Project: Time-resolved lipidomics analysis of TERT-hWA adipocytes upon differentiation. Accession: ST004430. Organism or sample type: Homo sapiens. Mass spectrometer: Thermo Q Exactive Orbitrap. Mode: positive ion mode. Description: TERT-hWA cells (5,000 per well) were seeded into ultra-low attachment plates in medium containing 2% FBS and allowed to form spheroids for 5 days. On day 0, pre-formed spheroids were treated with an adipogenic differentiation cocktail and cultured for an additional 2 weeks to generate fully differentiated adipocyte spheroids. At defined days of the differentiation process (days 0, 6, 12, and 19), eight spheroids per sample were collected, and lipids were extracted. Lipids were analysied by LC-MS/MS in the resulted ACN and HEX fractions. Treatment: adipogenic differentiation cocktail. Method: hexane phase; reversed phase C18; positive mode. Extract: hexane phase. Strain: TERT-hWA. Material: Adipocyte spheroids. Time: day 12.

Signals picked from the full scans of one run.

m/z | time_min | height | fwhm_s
363.9302 | 22.49 | 8.1e4 | 360
270.9781 | 22.53 | 7.0e4 | 368
420.9687 | 22.53 | 6.3e4 | 277
291.1936 | 22.53 | 6.0e4 | 32
311.2212 | 22.53 | 5.1e4 | 35
962.9112 | 22.58 | 1.4e5 | 16
920.8621 | 22.58 | 8.7e4 | 19
332.2798 | 22.58 | 8.5e4 | 710
948.8963 | 22.62 | 6.9e4 | 11
295.2120 | 22.62 | 5.9e4 | 43
892.8338 | 22.66 | 2.1e5 | 43
298.3472 | 22.66 | 1.1e5 | 718
872.7201 | 22.66 | 9.6e4 | 79
383.3315 | 22.66 | 7.2e4 | 68
358.2511 | 22.66 | 5.7e4 | 74
385.2357 | 22.66 | 5.4e4 | 114
862.8241 | 22.71 | 1.5e5 | 22
437.3464 | 22.71 | 1.3e5 | 256
867.7790 | 22.71 | 9.3e4 | 19
923.8069 | 22.71 | 7.8e4 | 27
818.7819 | 22.71 | 5.7e4 | 248
898.7372 | 22.75 | 9.0e4 | 65
288.2254 | 22.75 | 5.5e4 | 27
897.7890 | 22.75 | 5.1e4 | 11
708.5132 | 22.80 | 6.0e4 | 147
394.3014 | 22.80 | 5.6e4 | 16
338.2325 | 22.80 | 4.8e4 | 30
750.7947 | 22.84 | 8.2e4 | 309
481.2850 | 22.84 | 8.0e4 | 306
272.2225 | 22.84 | 5.5e4 | 11
429.3197 | 22.84 | 5.4e4 | 14
310.9134 | 22.84 | 5.1e4 | 22
305.1726 | 22.84 | 5.1e4 | 30
984.8974 | 22.94 | 2.1e5 | 27
989.8528 | 22.94 | 9.2e4 | 25
252.1810 | 22.94 | 5.4e4 | 81
836.8087 | 22.98 | 2.0e5 | 19
979.8111 | 22.98 | 1.3e5 | 19
841.7638 | 22.98 | 1.3e5 | 16
866.8188 | 22.98 | 9.8e4 | 44
385.7761 | 22.98 | 5.4e4 | 30
465.3778 | 23.03 | 6.9e4 | 600
328.2487 | 23.03 | 5.7e4 | 16
434.7812 | 23.03 | 5.2e4 | 14
961.8957 | 23.07 | 1.1e5 | 30
355.2821 | 23.07 | 5.7e4 | 261
278.1320 | 23.07 | 4.6e4 | 25
953.7952 | 23.17 | 2.0e5 | 22
325.2211 | 23.17 | 6.0e4 | 152
719.8552 | 23.21 | 6.0e4 | 167
335.1750 | 23.21 | 6.0e4 | 65
368.4257 | 23.21 | 5.4e4 | 33
352.9831 | 23.21 | 5.3e4 | 266
368.2650 | 23.21 | 5.1e4 | 19
415.3171 | 23.26 | 4.8e4 | 25
916.8721 | 23.35 | 8.9e4 | 19
972.8971 | 23.35 | 6.8e4 | 11
330.1704 | 23.35 | 4.4e4 | 27
583.8798 | 23.39 | 1.5e5 | 365
476.4193 | 23.39 | 5.0e4 | 22
519.3611 | 23.39 | 4.7e4 | 49
558.8578 | 23.44 | 1.2e5 | 352
752.7919 | 23.44 | 5.6e4 | 160
576.5362 | 23.48 | 1.9e5 | 274
285.2985 | 23.48 | 5.2e4 | 85
927.7798 | 23.53 | 1.0e5 | 19
538.8007 | 23.53 | 6.7e4 | 258
946.8810 | 23.58 | 1.0e5 | 25
446.8886 | 23.62 | 6.0e4 | 203
268.1994 | 23.62 | 5.0e4 | 33
336.2022 | 23.62 | 4.9e4 | 27
295.1520 | 23.67 | 6.3e4 | 236
402.3586 | 23.67 | 4.4e4 | 16
309.1681 | 23.67 | 4.4e4 | 30
283.1757 | 23.67 | 4.1e4 | 25
828.8118 | 23.71 | 9.0e4 | 243
429.8443 | 23.71 | 5.0e4 | 46
310.9134 | 23.71 | 4.7e4 | 60
439.8726 | 23.76 | 6.2e4 | 162
305.1725 | 23.76 | 6.1e4 | 33
1012.9281 | 23.76 | 5.3e4 | 16
332.3316 | 23.76 | 4.7e4 | 65
991.8682 | 23.80 | 3.1e5 | 19
1007.8416 | 23.80 | 6.8e4 | 11
920.8657 | 23.80 | 5.6e4 | 25
394.3015 | 23.80 | 5.5e4 | 169
541.4513 | 23.80 | 5.1e4 | 82
792.7102 | 23.80 | 4.7e4 | 14
334.1865 | 23.80 | 4.6e4 | 38
315.1500 | 23.80 | 4.4e4 | 22
885.7901 | 23.85 | 1.7e5 | 19
267.2321 | 23.85 | 5.3e4 | 114
272.2225 | 23.85 | 5.2e4 | 119
736.5443 | 23.85 | 4.4e4 | 22
563.8224 | 23.90 | 6.1e4 | 285
371.1630 | 23.90 | 5.8e4 | 89
285.9650 | 23.90 | 4.6e4 | 52
434.7811 | 23.94 | 6.0e4 | 63
981.8251 | 23.99 | 1.5e5 | 22
604.7909 | 23.99 | 5.9e4 | 220
286.2018 | 23.99 | 5.1e4 | 36
896.8003 | 23.99 | 5.0e4 | 124
349.2367 | 24.03 | 4.1e4 | 21
336.5683 | 24.08 | 5.8e4 | 54
271.1896 | 24.08 | 5.1e4 | 49
284.2224 | 24.08 | 4.9e4 | 16
476.4193 | 24.08 | 4.8e4 | 35
485.3598 | 24.08 | 4.6e4 | 41
674.7755 | 24.08 | 4.3e4 | 19
383.3317 | 24.08 | 4.2e4 | 13
777.8133 | 24.12 | 4.6e4 | 11
686.4404 | 24.17 | 8.3e4 | 268
291.1941 | 24.17 | 5.8e4 | 292
283.1757 | 24.17 | 4.7e4 | 19
944.9030 | 24.21 | 7.3e4 | 11
352.2340 | 24.21 | 5.1e4 | 96
305.1726 | 24.21 | 4.9e4 | 27
406.7862 | 24.21 | 4.9e4 | 22
402.3585 | 24.30 | 4.8e4 | 27
330.2642 | 24.30 | 4.7e4 | 57
519.3612 | 24.35 | 4.6e4 | 22
939.8369 | 24.39 | 3.1e5 | 19
308.2073 | 24.39 | 5.3e4 | 160
274.1647 | 24.39 | 4.8e4 | 123
258.1706 | 24.39 | 4.7e4 | 32
283.1157 | 24.39 | 4.6e4 | 32
277.1783 | 24.44 | 5.2e4 | 120
631.8100 | 24.44 | 4.8e4 | 199
455.3143 | 24.48 | 5.4e4 | 41
257.1752 | 24.48 | 4.8e4 | 40
974.9122 | 24.48 | 4.8e4 | 16
316.2123 | 24.53 | 5.4e4 | 136
408.3326 | 24.53 | 4.1e4 | 19
260.1497 | 24.53 | 3.9e4 | 27
1014.9443 | 24.57 | 1.3e5 | 16
315.1500 | 24.57 | 4.7e4 | 54
761.2217 | 24.57 | 3.8e4 | 19
283.1756 | 24.62 | 4.9e4 | 29
480.1589 | 24.66 | 5.1e4 | 119
288.2538 | 24.66 | 4.5e4 | 51
339.1421 | 24.66 | 4.2e4 | 24
670.8387 | 24.66 | 3.9e4 | 19
289.1779 | 24.71 | 5.6e4 | 225
271.0332 | 24.75 | 8.2e4 | 239
462.1475 | 24.75 | 8.1e4 | 171
773.2756 | 24.75 | 4.7e4 | 29
583.3788 | 24.80 | 5.6e4 | 83
268.1993 | 24.80 | 5.3e4 | 75
359.2052 | 24.80 | 4.4e4 | 13
908.8657 | 24.84 | 1.4e5 | 32
993.8839 | 24.84 | 1.4e5 | 27
291.8718 | 24.84 | 5.2e4 | 116
402.3583 | 24.84 | 4.5e4 | 29
988.9283 | 24.89 | 2.7e5 | 32
422.2905 | 24.89 | 5.1e4 | 127
541.4513 | 24.89 | 4.8e4 | 27
377.2689 | 24.89 | 4.3e4 | 40
430.2444 | 24.93 | 7.9e4 | 250
368.2922 | 24.93 | 5.8e4 | 81
674.7757 | 24.93 | 5.6e4 | 24
504.8489 | 24.93 | 4.9e4 | 136
455.3140 | 24.93 | 4.9e4 | 59
994.8871 | 24.98 | 9.1e4 | 27
278.1319 | 24.98 | 4.8e4 | 73
369.1891 | 24.98 | 4.5e4 | 24
334.1864 | 24.98 | 4.4e4 | 21
341.2673 | 24.98 | 4.3e4 | 40
256.0797 | 25.02 | 4.5e4 | 48
358.2509 | 25.06 | 4.5e4 | 64
332.3316 | 25.11 | 5.4e4 | 75
500.2435 | 25.11 | 4.2e4 | 16
434.7809 | 25.15 | 4.9e4 | 45
612.8798 | 25.20 | 6.8e4 | 239
369.2978 | 25.20 | 4.2e4 | 27
385.1543 | 25.20 | 3.7e4 | 21
967.8681 | 25.24 | 2.2e5 | 16
263.9356 | 25.24 | 7.0e4 | 45
385.2355 | 25.24 | 4.7e4 | 42
323.1471 | 25.24 | 4.5e4 | 45
615.4883 | 25.28 | 5.3e4 | 116
796.7394 | 25.28 | 4.2e4 | 24
310.9134 | 25.33 | 4.7e4 | 24
281.1365 | 25.33 | 4.5e4 | 64
536.8038 | 25.37 | 6.9e4 | 309
384.3475 | 25.37 | 5.3e4 | 88
288.2537 | 25.37 | 4.1e4 | 43
385.2924 | 25.42 | 4.8e4 | 67
504.3474 | 25.46 | 5.5e4 | 75
488.3958 | 25.46 | 5.1e4 | 64
736.5444 | 25.46 | 4.5e4 | 59
422.3269 | 25.51 | 1.0e5 | 606
317.1943 | 25.51 | 5.0e4 | 77
368.2650 | 25.51 | 4.9e4 | 75
272.2224 | 25.51 | 4.8e4 | 35
936.8971 | 25.55 | 1.1e5 | 24
464.2931 | 25.55 | 5.2e4 | 19
402.3585 | 25.55 | 4.4e4 | 16
278.2694 | 25.55 | 4.2e4 | 32
519.3608 | 25.60 | 4.9e4 | 98
330.1702 | 25.60 | 4.7e4 | 56
